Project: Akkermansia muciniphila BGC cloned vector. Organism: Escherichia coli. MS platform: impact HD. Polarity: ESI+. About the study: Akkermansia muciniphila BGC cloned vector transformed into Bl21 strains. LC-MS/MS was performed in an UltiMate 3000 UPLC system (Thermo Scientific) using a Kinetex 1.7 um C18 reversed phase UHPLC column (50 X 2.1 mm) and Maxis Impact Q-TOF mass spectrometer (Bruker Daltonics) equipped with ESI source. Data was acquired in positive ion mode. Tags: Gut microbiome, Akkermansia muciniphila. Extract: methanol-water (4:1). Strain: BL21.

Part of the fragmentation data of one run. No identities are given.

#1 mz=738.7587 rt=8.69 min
s, above 30% of base peak: [738.758]
m, 10-30%: [735.253	735.504	735.753]
w, below 10%: [99.081	117.091	175.135	186.124	195.151	215.146	409.264	409.769	415.934	438.286	496.330	525.347	525.855	554.378	554.874	583.393	612.412	670.962	723.993	724.250	724.495	724.748	736.004	736.261]

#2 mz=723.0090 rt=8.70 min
s, above 30% of base peak: [117.092	215.146	380.247	409.265	415.940	435.289	438.288	454.965	467.309	493.657	496.331	496.835	525.350	525.862	526.352	554.370	583.392	583.900	641.935	670.454	720.490	720.740	720.992	721.240	721.500]
m, 10-30%: [99.081	377.242	612.922]

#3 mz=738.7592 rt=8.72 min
s, above 30% of base peak: [738.757]
m, 10-30%: [735.252	735.504	735.751]
w, below 10%: [117.092	175.132	377.248	380.242	396.926	409.270	435.291	438.286	496.328	496.834	525.354	525.853	554.377	583.394	583.888	612.406	641.430	723.994	724.250	724.492	724.747	736.008	736.091	736.257]

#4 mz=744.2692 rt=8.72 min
s, above 30% of base peak: [117.091	157.123	175.133	186.124	255.159	380.246	402.256	409.267	409.767	411.266	415.937	431.278	438.287	449.959	467.309	469.310	488.992	493.328	496.331	508.000	518.341	525.353	554.373	576.389	583.392	670.456	724.248	724.497]

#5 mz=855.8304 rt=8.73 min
s, above 30% of base peak: [855.829]
m, 10-30%: [233.174]
w, below 10%: [115.075	117.087	157.122	175.135	438.289	489.316	496.331	532.357	554.378	554.884	576.707	583.395	591.396	605.415	611.064	613.417	641.436	692.468	699.473	724.493	760.778	833.812	852.084	852.345	853.074	853.593]

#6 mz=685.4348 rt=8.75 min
s, above 30% of base peak: [685.435]
w, below 10%: [683.523]

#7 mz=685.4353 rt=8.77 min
s, above 30% of base peak: [685.436]
w, below 10%: [683.517]

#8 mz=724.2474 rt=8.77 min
s, above 30% of base peak: [685.436	724.247]
m, 10-30%: [686.437]
w, below 10%: [409.267	438.290	496.329	525.353	551.326	554.371	583.393	607.394	641.937	663.451	687.445	720.740	720.995	721.497]

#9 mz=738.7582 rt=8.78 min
s, above 30% of base peak: [738.757]
m, 10-30%: [735.255	735.504]
w, below 10%: [117.092	409.268	415.937	438.286	438.789	454.966	467.311	493.328	496.332	496.832	525.349	525.849	554.371	612.411	612.918	641.437	641.932	724.000	724.249	724.498	724.750	735.005	735.757	736.004	736.257]

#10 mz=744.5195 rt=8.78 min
s, above 30% of base peak: [117.093	157.123	175.134	233.174	373.237	380.248	402.260	409.269	431.283	435.287	438.285	450.296	454.971	460.300	467.307	469.310	473.983	547.363	554.370	576.383	583.390	612.414	670.453	724.247	724.491	724.753	742.754	743.002]

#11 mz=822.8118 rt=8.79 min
s, above 30% of base peak: [819.560	819.813	822.811]
m, 10-30%: [808.303	819.062	819.307	820.060	820.306]
w, below 10%: [115.075	117.091	215.148	233.175	403.248	438.294	467.301	620.408	628.432	685.438	686.440	687.453	786.035	786.297	786.539	808.039	808.555	808.798	820.564	820.809]

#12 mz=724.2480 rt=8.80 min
s, above 30% of base peak: [685.434	724.248]
m, 10-30%: [686.440]
w, below 10%: [175.133	186.123	380.247	409.269	409.768	438.288	438.789	467.308	467.813	496.329	525.353	551.325	554.371	583.393	607.390	612.411	663.457	670.457	687.443	699.971	720.494	720.746	720.996	721.248	721.497]

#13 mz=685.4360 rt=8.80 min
s, above 30% of base peak: [685.434]
w, below 10%: [683.517]

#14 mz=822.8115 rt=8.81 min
s, above 30% of base peak: [819.562	822.811]
m, 10-30%: [819.053	819.302	819.808	820.055]
w, below 10%: [87.042	99.082	117.091	175.133	391.926	467.309	467.820	584.399	641.437	685.436	699.475	724.515	786.284	786.544	801.301	808.301	808.549	808.794	809.051	820.319	820.557	820.799]

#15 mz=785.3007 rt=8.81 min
s, above 30% of base peak: [782.536	782.784	783.038	783.286]
m, 10-30%: [124.088	166.129	175.134	233.174	409.269	435.289	460.302	467.313	479.651	525.357	583.392	612.412	728.493	749.766	750.015	758.023	765.518	771.782	782.289	782.928	783.536	783.791]
w, below 10%: [641.434	738.766]

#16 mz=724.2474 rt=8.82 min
s, above 30% of base peak: [724.248]
m, 10-30%: [685.436]
w, below 10%: [117.091	389.252	409.272	409.776	438.293	447.293	467.310	496.832	512.682	525.349	525.856	554.371	583.394	607.392	612.415	612.914	641.440	641.942	642.442	670.460	686.440	687.439	720.746	721.002	721.244	721.492]

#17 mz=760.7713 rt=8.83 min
s, above 30% of base peak: [760.770]
w, below 10%: [117.092	186.126	233.177	380.247	409.270	438.288	467.811	469.314	489.320	496.329	518.347	525.355	525.852	547.365	554.382	554.874	583.390	641.435	670.459	724.027	724.489	749.760	757.021	757.270	757.512	757.771	758.013]

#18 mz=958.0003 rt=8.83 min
s, above 30% of base peak: [957.998]
w, below 10%: [117.091	175.135	186.119	215.145	233.174	244.166	273.187	409.272	410.268	447.299	467.304	496.329	525.351	525.850	554.376	554.874	583.391	583.901	584.405	612.405	612.912	641.935	670.453	670.958	699.979	729.005	758.022]

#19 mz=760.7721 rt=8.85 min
s, above 30% of base peak: [760.771]
w, below 10%: [99.082	424.274	438.291	438.788	467.311	467.810	474.313	489.323	496.326	496.833	518.340	525.354	547.361	554.368	569.383	583.390	583.892	641.438	665.439	699.984	724.243	738.508	749.520	757.269	757.520	757.772	758.267]

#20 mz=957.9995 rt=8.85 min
s, above 30% of base peak: [958.001]
w, below 10%: [99.081	115.074	157.122	186.121	215.146	244.164	273.187	380.250	409.265	409.770	438.285	467.309	467.806	496.334	525.358	554.881	583.395	583.897	612.412	612.913	641.433	670.461	670.951	699.465	728.494	757.533	911.625]

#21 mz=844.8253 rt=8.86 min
s, above 30% of base peak: [844.826]
w, below 10%: [89.061	99.081	233.173	409.263	438.283	465.283	467.819	480.303	547.373	554.372	679.452	708.470	728.487	737.982	786.036	795.555	797.285	797.540	802.059	808.297	830.322	833.575	841.312	841.583	841.821	841.916	842.577]

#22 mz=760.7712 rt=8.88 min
s, above 30% of base peak: [760.771]
w, below 10%: [117.091	233.172	371.241	380.245	409.275	431.278	438.294	467.310	469.304	489.320	493.661	496.331	496.829	518.343	525.355	547.359	583.399	612.414	663.442	670.460	724.503	739.013	749.772	757.271	757.527	757.771	758.017]

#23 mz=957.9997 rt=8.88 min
s, above 30% of base peak: [958.000]
w, below 10%: [99.082	117.091	157.121	175.134	233.175	409.271	409.770	438.285	467.309	496.329	496.832	525.350	525.854	554.376	583.389	583.896	612.409	621.416	641.443	641.938	670.450	671.457	699.477	699.976	728.503	853.573	900.299]

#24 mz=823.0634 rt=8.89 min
s, above 30% of base peak: [819.554	823.062]
m, 10-30%: [786.537	808.552	808.795	819.307	819.811	820.060	820.310]
w, below 10%: [117.090	157.122	215.157	233.177	421.263	424.771	431.277	493.332	497.318	532.350	599.381	671.441	743.504	786.040	786.297	808.054	808.304	809.062	819.067]

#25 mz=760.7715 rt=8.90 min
s, above 30% of base peak: [760.771]
w, below 10%: [99.080	117.091	389.246	409.262	431.285	435.287	467.311	496.337	504.000	518.857	525.358	547.370	576.382	583.388	612.408	641.938	663.942	692.973	724.247	728.994	738.756	746.509	757.273	757.511	757.774	758.021	758.274]

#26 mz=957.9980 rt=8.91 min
s, above 30% of base peak: [958.000]
w, below 10%: [99.082	117.091	175.133	186.126	322.204	409.265	409.776	438.284	438.790	467.818	496.328	496.835	497.337	525.353	525.855	554.384	583.397	583.897	612.416	612.917	613.432	641.941	670.955	699.984	728.995	853.585	911.637]

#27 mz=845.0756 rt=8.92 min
s, above 30% of base peak: [845.075]
w, below 10%: [99.082	117.094	157.123	175.134	407.221	418.271	436.280	438.783	454.307	525.346	596.395	605.903	612.419	641.433	656.430	670.455	678.449	786.279	795.528	797.528	808.550	823.054	830.560	841.320	841.569	841.825	842.248]

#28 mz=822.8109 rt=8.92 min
s, above 30% of base peak: [819.556	819.808	822.811]
m, 10-30%: [808.298	808.549	819.054	819.304	820.060]
w, below 10%: [117.090	175.137	313.204	431.283	489.824	490.315	496.335	523.346	569.384	634.436	749.777	775.529	786.031	786.291	786.550	786.792	808.042	808.806	819.749	820.301]

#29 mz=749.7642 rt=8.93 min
s, above 30% of base peak: [749.764]
w, below 10%: [377.246	380.246	402.261	409.258	435.289	438.282	438.792	460.298	467.305	489.320	496.329	525.351	525.853	554.369	583.397	605.401	612.412	612.913	670.452	699.479	709.378	735.008	735.251	746.258	746.512	746.762	747.011]

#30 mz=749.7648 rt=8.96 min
s, above 30% of base peak: [749.764]
w, below 10%: [117.092	409.271	411.270	431.278	438.290	438.790	467.304	469.311	488.654	489.324	493.329	496.329	525.352	554.374	576.387	583.898	641.434	679.461	699.474	735.252	746.009	746.265	746.512	746.762	747.014	747.274	748.098]
